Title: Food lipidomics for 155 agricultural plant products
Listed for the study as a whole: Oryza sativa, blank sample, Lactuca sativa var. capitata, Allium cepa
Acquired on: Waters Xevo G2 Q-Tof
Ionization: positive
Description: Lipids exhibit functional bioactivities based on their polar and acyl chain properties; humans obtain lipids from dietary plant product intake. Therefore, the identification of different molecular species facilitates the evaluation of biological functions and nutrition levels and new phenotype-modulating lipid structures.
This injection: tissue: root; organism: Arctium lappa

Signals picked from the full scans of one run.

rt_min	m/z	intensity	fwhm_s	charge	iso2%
5.86	575.502	4.3e2	3	-	-
5.86	183.145	3.9e2	2	-	-
5.86	576.506	3.6e2	1	-	-
5.86	1052.795	7.9e2	2	-	-
5.86	873.710	6.2e2	2	-	-
5.86	520.293	6.2e2	3	-	-
5.86	828.664	5.1e2	3	-	-
5.86	924.725	4.0e2	6	-	-
5.86	760.574	3.5e2	2	-	-
5.86	171.145	3.3e2	4	-	-
5.86	881.650	3.0e2	2	-	-
5.86	149.025	9.4e2	3	-	-
5.86	841.661	9.0e2	2	-	-
5.86	190.963	6.7e2	1	-	-
5.87	756.553	7.3e2	11	1	-
5.87	188.962	7.0e2	5	-	-
5.87	845.653	6.4e2	2	-	-
5.87	827.652	4.5e2	2	-	-
5.87	1054.785	3.4e2	5	-	-
5.87	695.451	3.4e2	2	-	-
5.87	207.156	2.9e2	5	-	-
5.87	111.093	2.7e2	1	-	-
5.88	870.605	4.4e2	1	-	-
5.88	171.150	2.9e2	2	-	-
5.88	780.556	6.3e2	5	-	-
5.88	910.732	3.5e2	9	-	-
5.88	881.681	3.2e2	3	-	-
5.88	894.687	3.1e2	3	-	-
5.89	761.209	8.4e2	4	1	-
5.89	783.597	2.7e2	5	-	-
5.89	831.695	2.7e2	4	-	-
5.89	928.740	3.6e2	5	-	-
5.89	816.650	3.0e2	2	-	-
5.89	716.507	5.3e2	6	-	-
5.89	800.751	4.8e2	3	-	-
5.89	713.497	3.3e2	8	-	-
5.90	715.502	6.0e2	12	-	-
5.90	909.713	6.0e2	3	-	-
5.90	338.343	4.0e2	1	-	-
5.90	688.631	3.4e2	5	-	-
5.90	878.660	3.4e2	4	-	-
5.90	139.122	2.9e2	6	-	-
5.91	693.680	4.2e2	6	-	-
5.91	858.603	3.7e2	6	-	-
5.91	718.634	3.0e2	5	-	-
5.91	866.656	2.9e2	4	-	-
5.92	913.701	8.2e2	6	-	-
5.92	949.773	3.8e2	5	-	-
5.92	725.695	3.3e2	6	-	-
5.94	898.723	9.2e2	5	-	-
5.94	170.131	8.2e2	7	-	-
5.94	190.960	6.5e2	8	-	-
5.94	780.531	5.7e2	5	1	-
5.94	169.130	5.1e2	6	-	-
5.94	880.692	3.5e2	5	-	-
5.94	697.486	3.2e2	3	-	-
5.94	128.109	2.7e2	5	-	-
5.96	886.638	6.8e2	8	-	-
5.96	927.752	5.9e2	5	-	-
5.96	931.739	3.2e2	5	-	-
5.96	912.712	3.0e2	6	-	-
5.97	884.729	6.4e2	9	-	-
5.97	279.164	5.2e2	4	-	-
5.97	886.741	4.5e2	5	-	-
5.97	948.600	4.3e2	5	-	-
5.97	407.277	4.2e2	6	-	-
5.97	912.728	3.3e2	9	-	-
5.97	575.503	3.2e2	5	-	-
5.97	821.655	2.7e2	9	-	-
5.98	877.631	9.2e2	9	-	-
5.98	715.516	8.1e2	5	-	-
5.98	948.576	6.2e2	5	-	-
5.98	947.569	6.0e2	9	-	-
5.98	841.621	4.8e2	5	1	-
5.98	784.573	4.5e2	12	-	-
5.98	129.104	3.4e2	5	-	-
5.98	831.667	7.1e2	2	-	-
5.98	871.692	6.9e2	7	-	-
5.98	716.531	5.7e2	5	-	-
5.98	895.690	3.6e2	4	-	-
5.99	898.752	6.2e2	4	-	-
5.99	688.488	5.2e2	4	-	-
5.99	383.368	4.5e2	4	-	-
5.99	871.635	4.3e2	5	-	-
5.99	894.701	4.2e2	4	-	-
5.99	872.711	4.0e2	3	-	-
5.99	945.528	3.3e2	7	-	-
6.00	930.739	2.9e2	10	-	-
6.02	391.293	6.0e2	4	-	-
6.02	783.559	4.6e2	4	-	-
6.02	704.612	4.3e2	4	-	-
6.04	850.592	7.5e2	3	-	-
6.04	907.717	4.4e2	5	-	-
6.04	673.479	2.9e2	9	-	-
6.05	831.685	9.4e2	5	-	-
6.06	872.648	8.4e2	7	-	-
6.06	695.457	4.3e2	6	-	-
6.06	171.149	4.3e2	3	-	-
6.06	279.160	3.5e2	4	-	-
6.06	884.691	8.9e2	5	-	-
6.06	149.022	4.9e2	11	-	-
6.06	926.737	4.4e2	6	-	-
6.06	835.629	3.0e2	3	-	-
6.07	780.556	7.6e2	6	-	-
6.07	783.574	6.6e2	2	-	-
6.07	851.616	4.9e2	6	-	-
6.07	886.658	3.7e2	2	-	-
6.07	427.375	3.1e2	3	-	-
6.07	149.025	7.6e2	11	-	-
6.07	689.482	5.6e2	3	-	-
6.07	873.614	5.0e2	4	-	-
6.07	575.511	4.8e2	4	-	-
6.07	692.621	3.9e2	3	-	-
6.07	697.481	3.6e2	1	-	-
6.08	688.505	4.4e2	3	-	-
6.08	893.555	3.1e2	2	-	-
6.08	191.067	5.0e2	2	-	-
6.09	759.576	5.5e2	6	-	-
6.09	691.495	4.0e2	5	-	-
6.09	1095.818	3.4e2	3	-	-
6.09	699.665	4.3e2	1	-	-
6.09	171.155	3.0e2	2	-	-
6.10	668.654	6.6e2	4	-	-
6.10	1060.755	6.2e2	4	-	-
6.10	906.719	6.2e2	4	1	-
6.10	874.614	5.2e2	2	-	-
6.10	781.550	4.4e2	3	-	-
6.10	1056.769	3.0e2	3	-	-
6.10	672.470	5.3e2	3	-	-
6.10	392.281	3.3e2	2	-	-
6.10	599.505	3.1e2	4	-	-
6.10	1075.696	3.0e2	3	-	-
6.11	1059.732	8.1e2	4	-	-
6.11	850.622	4.6e2	2	-	-
6.11	692.634	4.6e2	3	-	-
6.11	781.570	3.5e2	3	-	-
6.11	713.509	3.3e2	4	-	-
6.11	710.484	3.0e2	4	-	-
6.11	872.658	5.6e2	3	-	-
6.11	759.565	5.2e2	3	-	-
6.11	845.702	3.8e2	5	-	-
6.12	170.130	7.7e2	3	-	-
6.12	780.545	6.3e2	9	-	-
6.12	169.135	3.9e2	4	-	-
6.12	1097.833	3.0e2	3	-	-
6.13	869.702	9.0e2	2	-	-
6.14	854.638	5.8e2	4	-	-
6.14	907.705	3.1e2	3	-	-
6.14	575.503	2.9e2	6	-	-
6.15	835.692	3.4e2	4	-	-
6.15	870.632	3.1e2	5	-	-
6.16	1022.786	7.1e2	6	-	-
6.16	902.741	5.9e2	3	1	-
6.17	784.572	3.1e2	6	-	-
6.18	874.747	5.2e2	4	-	-
6.18	688.491	4.3e2	3	1	-
6.19	392.289	3.7e2	6	-	-
6.19	1054.754	3.6e2	4	-	-
6.19	125.108	3.0e2	3	-	-
6.19	876.708	2.8e2	6	-	-
6.20	738.706	5.1e2	5	-	-
6.20	781.560	5.0e2	5	-	-
6.20	695.471	3.6e2	4	-	-
6.21	783.558	4.7e2	4	-	-
6.21	844.608	4.3e2	2	-	-
6.21	759.587	3.3e2	4	-	-
6.21	716.508	4.6e2	3	-	-
6.21	860.738	4.3e2	4	-	-
6.21	111.092	3.3e2	4	-	-
6.21	858.655	3.2e2	3	-	-
6.21	870.597	3.1e2	4	-	-
6.22	188.955	6.4e2	2	-	-
6.22	952.777	6.1e2	5	-	-
6.22	1053.752	5.2e2	3	-	-
6.22	171.152	3.5e2	4	-	-
6.22	859.712	3.2e2	3	-	-
6.22	839.667	3.0e2	3	-	-
6.22	757.572	2.7e2	3	-	-
6.22	170.128	8.2e2	9	-	-
6.22	859.693	4.8e2	3	-	-
6.23	715.510	6.7e2	4	-	-
6.23	695.459	4.6e2	8	-	-
6.23	861.737	3.1e2	1	-	-
6.23	691.488	2.9e2	2	-	-
6.23	856.679	9.1e2	6	-	-
6.23	864.676	3.6e2	2	-	-
6.23	139.124	2.8e2	9	-	-
6.24	756.556	4.9e2	3	-	-
6.24	1010.789	4.6e2	2	-	-
6.24	656.589	3.9e2	3	-	-
6.24	170.132	7.5e2	3	-	-
6.24	718.634	3.9e2	2	-	-
6.24	392.279	2.7e2	2	-	-
6.25	688.483	3.6e2	1	-	-
6.25	880.632	3.5e2	3	-	-
6.26	695.449	5.3e2	4	-	-
6.26	680.667	2.9e2	2	-	-
6.26	697.471	6.0e2	4	-	-
6.26	169.131	5.4e2	7	-	-
6.26	863.676	4.4e2	3	-	-
6.26	688.494	4.2e2	2	-	-
6.26	167.035	3.2e2	8	-	-
6.27	883.697	7.4e2	2	-	-
6.27	828.638	4.4e2	2	-	-
6.27	716.497	3.2e2	4	-	-
6.28	780.553	9.0e2	4	-	-
6.28	864.644	7.6e2	4	-	-
6.28	338.349	3.1e2	3	-	-
6.28	908.732	5.5e2	1	-	-
6.28	863.701	3.8e2	6	-	-
6.28	874.608	3.2e2	1	-	-
6.28	859.705	3.1e2	2	-	-
6.29	188.955	8.5e2	3	-	-
6.29	695.474	3.8e2	2	-	-
6.29	757.560	3.2e2	1	-	-
6.29	857.703	3.4e2	2	-	-
6.30	712.495	6.8e2	3	-	-
6.30	392.283	2.9e2	2	-	-
6.30	111.092	4.0e2	3	-	-
6.30	883.643	3.1e2	1	-	-
6.30	241.203	3.0e2	3	-	-
6.30	575.512	2.9e2	3	-	-
6.31	707.630	5.1e2	2	-	-
6.31	782.578	7.5e2	2	-	-
6.31	688.487	7.5e2	1	-	-
6.31	713.502	4.6e2	2	-	-
6.31	857.672	3.0e2	1	-	-
6.32	744.602	7.9e2	1	-	-
6.32	872.701	6.1e2	1	-	-
6.32	873.570	5.7e2	5	-	-
6.32	197.079	5.7e2	2	-	-
6.32	892.711	5.1e2	2	-	-
6.32	716.523	4.6e2	6	-	-
6.32	884.751	3.9e2	2	-	-
6.32	785.625	3.3e2	2	-	-
6.32	718.622	7.5e2	1	-	-
6.32	691.515	4.4e2	2	-	-
6.32	781.556	4.4e2	3	-	-
6.32	167.037	4.3e2	2	-	-
6.32	845.649	2.8e2	1	-	-
6.33	856.676	5.1e2	2	-	-
6.33	756.565	3.0e2	4	-	-
6.33	727.556	3.6e2	3	-	-
6.34	843.643	6.4e2	2	-	-
6.34	697.477	4.5e2	3	-	-
6.34	898.698	3.8e2	2	-	-
6.34	869.670	7.0e2	1	-	-
6.34	706.622	6.5e2	5	-	-
6.34	873.597	4.6e2	2	-	-
6.34	785.596	4.4e2	2	-	-
6.34	575.496	4.2e2	3	-	-
6.34	873.556	3.5e2	2	-	-
6.34	891.714	3.1e2	3	-	-
6.34	693.437	2.8e2	1	-	-
6.36	712.497	8.5e2	8	1	-
6.36	727.573	5.5e2	2	-	-
6.36	780.538	5.1e2	4	-	-
6.36	392.291	4.7e2	2	-	-
6.36	715.514	4.7e2	3	-	-
6.36	949.763	3.0e2	4	-	-
6.36	896.710	9.1e2	7	-	-
6.37	882.719	3.6e2	2	-	-
6.37	873.621	3.4e2	3	-	-
6.37	139.122	3.0e2	3	-	-
6.37	648.600	5.7e2	4	-	-
6.37	913.767	4.1e2	2	1	-
6.37	167.033	3.3e2	4	-	-
6.38	690.492	8.3e2	3	1	-
6.38	1056.820	4.2e2	2	-	-
6.38	759.557	4.0e2	4	-	-
6.38	397.379	6.0e2	2	-	-
6.38	648.614	3.5e2	3	-	-
6.38	716.537	7.5e2	3	-	-
6.38	169.133	7.0e2	5	-	-
6.38	868.678	6.6e2	1	-	-
6.38	908.709	3.8e2	2	-	-
6.38	710.461	3.6e2	2	-	-
6.39	688.480	7.3e2	5	-	-
6.39	909.725	4.7e2	2	-	-
6.39	953.774	4.4e2	3	-	-
6.39	338.344	4.3e2	3	-	-
6.39	553.440	3.4e2	3	-	-
6.39	129.103	4.6e2	3	-	-
6.39	1045.739	4.5e2	3	-	-
6.39	835.243	4.1e2	3	-	-
6.39	689.496	2.8e2	1	-	-
6.40	872.650	5.5e2	2	-	-
6.40	882.685	8.4e2	1	-	-
6.40	868.687	6.0e2	2	1	-
6.40	171.150	3.7e2	5	-	-
6.40	279.162	3.6e2	2	-	-
6.40	706.626	3.4e2	2	-	-
6.41	1066.858	5.3e2	2	-	-
6.41	670.608	4.9e2	3	-	-
6.41	836.243	5.8e2	1	-	-
6.41	835.229	3.8e2	4	-	-
6.41	1028.832	3.0e2	4	-	-
6.41	142.123	2.9e2	2	-	-
6.41	719.464	2.9e2	2	-	-
6.42	759.566	6.3e2	6	-	-
6.42	670.622	4.3e2	2	1	-
6.42	873.579	4.0e2	2	-	-
6.42	953.807	3.7e2	2	1	-
6.42	872.564	8.5e2	4	-	-
6.42	780.547	6.6e2	3	-	-
6.42	1052.825	4.4e2	1	-	-
6.42	878.729	3.2e2	3	-	-
6.42	784.658	2.8e2	2	-	-
6.42	647.459	7.6e2	4	-	-
6.42	755.358	5.4e2	3	-	-
6.42	1046.738	3.8e2	5	-	-
6.42	597.489	3.8e2	2	-	-
6.43	782.568	6.4e2	4	-	-
6.43	783.587	4.3e2	3	-	-
6.43	1031.779	3.8e2	3	-	-
6.43	171.154	3.8e2	2	-	-
6.43	147.929	5.7e2	2	-	-
6.43	1027.809	4.6e2	2	-	-
6.43	713.503	4.3e2	6	-	-
6.44	648.471	6.4e2	2	-	-
6.44	896.703	6.1e2	4	-	-
6.44	877.724	5.3e2	1	-	-
6.44	886.647	4.2e2	5	-	-
6.44	1045.720	3.3e2	1	-	-
6.44	893.540	2.8e2	3	-	-
6.44	599.499	2.7e2	2	-	-
6.44	758.563	9.4e2	8	-	-
6.44	873.631	4.5e2	2	-	-
6.45	575.497	3.7e2	1	-	-
6.45	756.372	2.9e2	3	-	-
6.45	780.559	6.2e2	1	-	-
6.45	953.801	5.0e2	1	-	-
6.45	886.749	4.6e2	6	-	-
6.45	755.346	3.7e2	3	-	-
6.45	139.128	3.3e2	2	-	-
6.45	758.595	3.0e2	2	-	-
6.45	713.484	2.9e2	2	-	-
6.46	882.702	5.8e2	5	1	-
6.46	885.716	4.3e2	2	-	-
6.46	1050.811	7.1e2	2	-	-
6.46	691.521	4.0e2	3	-	-
6.47	1050.823	7.7e2	4	1	-
6.47	716.518	4.6e2	3	-	-
6.47	756.551	4.4e2	4	-	-
6.47	691.495	4.0e2	2	-	-
6.47	842.649	4.0e2	2	-	-
6.47	648.456	3.9e2	3	-	-
6.47	1055.778	3.2e2	3	-	-
6.47	910.751	3.1e2	2	-	-
6.47	183.154	2.7e2	2	-	-
6.48	868.672	6.6e2	4	-	-
6.48	1056.769	5.1e2	2	-	-
6.48	697.472	4.3e2	4	-	-
6.49	885.739	4.7e2	2	-	-
6.49	857.678	3.8e2	2	-	-
6.49	129.102	4.7e2	2	-	-
6.49	279.157	3.0e2	3	-	-
6.49	715.518	5.9e2	5	-	-
6.49	1460.984	5.2e2	2	-	-
6.50	759.577	5.4e2	2	-	-
6.50	171.150	4.6e2	4	-	-
6.50	719.472	3.6e2	3	-	-
6.50	873.565	3.3e2	1	-	-
6.50	872.576	8.7e2	6	-	-
6.50	712.467	6.2e2	2	-	-
6.50	171.134	4.9e2	1	-	-
6.50	713.480	3.1e2	3	-	-
6.50	128.108	2.7e2	3	-	-
6.51	872.710	3.4e2	3	-	-
6.51	338.340	2.7e2	2	-	-
6.51	780.567	4.6e2	1	-	-
6.51	1051.829	3.3e2	1	-	-
6.51	118.085	3.2e2	2	-	-
6.51	688.504	3.0e2	3	-	-
6.52	885.718	6.7e2	3	-	-
6.52	722.650	2.9e2	3	-	-
6.52	719.450	2.8e2	3	-	-
6.52	691.511	4.9e2	3	-	-
6.52	750.616	3.9e2	4	-	-
6.52	717.436	4.2e2	2	-	-
6.52	773.283	3.9e2	3	-	-
6.52	167.037	3.2e2	3	-	-
6.53	868.677	5.8e2	4	-	-
6.53	118.087	5.0e2	1	-	-
6.53	721.655	4.4e2	3	-	-
6.53	575.500	3.6e2	4	-	-
6.53	783.600	2.9e2	2	-	-
6.53	855.705	5.8e2	1	-	-
6.53	392.283	5.8e2	2	-	-
6.53	715.506	4.0e2	3	-	-
6.53	750.645	3.9e2	2	-	-
6.53	673.483	3.2e2	2	-	-
6.53	815.663	3.0e2	2	-	-
6.54	885.704	7.9e2	2	-	-
6.54	749.625	6.9e2	4	-	-
6.54	772.277	4.0e2	2	-	-
6.54	721.669	3.8e2	2	-	-
6.54	905.549	3.2e2	4	-	-
6.54	717.450	3.0e2	2	-	-
6.54	814.673	6.1e2	3	-	-
